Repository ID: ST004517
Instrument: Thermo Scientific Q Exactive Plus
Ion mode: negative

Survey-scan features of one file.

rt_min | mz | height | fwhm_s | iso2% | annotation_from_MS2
13.09 | 389.2697 | 2.9e6 | 4 | - |
13.09 | 781.5854 | 2.8e6 | 3 | - |
13.09 | 474.2865 | 1.3e6 | 3 | - |
13.12 | 533.1209 | 5.1e6 | 3 | - |
13.12 | 309.2076 | 3.4e6 | 5 | - |
13.15 | 415.2819 | 1.3e7 | 3 | 4 |
13.15 | 112.9857 | 2.7e6 | 6 | - |
13.15 | 443.3496 | 1.4e6 | 3 | - |
13.15 | 535.3107 | 1.3e6 | 6 | - |
13.16 | 617.1559 | 1.3e6 | 6 | 3 |
13.19 | 597.1332 | 4.3e6 | 3 | 3 |
13.19 | 265.1483 | 3.5e6 | 6 | 4 |
13.20 | 481.3539 | 1.1e7 | 4 | 5 |
13.20 | 112.9857 | 2.9e6 | 3 | - |
13.20 | 309.1534 | 1.7e6 | 3 | 4 |
13.21 | 499.3104 | 3.6e6 | 5 | 4 |
13.23 | 449.3275 | 5.3e6 | 3 | 5 |
13.23 | 495.3332 | 3.6e6 | 3 | 6 | C28H47O7-
13.24 | 295.2282 | 6.3e6 | 4 | 2 |
13.26 | 661.1459 | 1.7e6 | 3 | - |
13.29 | 452.2789 | 2.8e6 | 3 | 4 |
13.31 | 271.2282 | 3.2e7 | 3 | 1 |
13.31 | 339.2156 | 1.9e6 | 3 | - |
13.31 | 116.9286 | 1.5e6 | 10 | - |
13.31 | 533.1211 | 1.4e6 | 5 | 3 |
13.33 | 597.1332 | 4.8e6 | 5 | 3 |
13.33 | 540.3312 | 2.6e6 | 4 | 4 |
13.33 | 636.1441 | 1.2e6 | 5 | - |
13.35 | 295.2281 | 1.3e7 | 2 | 2 |
13.37 | 378.2324 | 1.4e6 | 5 | 4 |
13.39 | 112.9857 | 3.2e6 | 13 | - |
13.39 | 700.1568 | 1.3e6 | 4 | 4 |
13.40 | 429.2973 | 1.1e7 | 5 | 4 | C22H41N2O6-
13.41 | 661.1458 | 3.9e6 | 4 | 4 |
13.43 | 337.2391 | 2.3e6 | 3 | 2 | C20H33O4-
13.44 | 331.2495 | 2.8e6 | 3 | - |
13.45 | 124.0017 | 1.4e6 | 8 | - |
13.46 | 233.1550 | 3.3e6 | 3 | - |
13.46 | 725.1583 | 2.1e6 | 5 | - |
13.49 | 293.2127 | 1.4e6 | 7 | 2 | FA 18:3;O, C18H30O3 [M-H]-
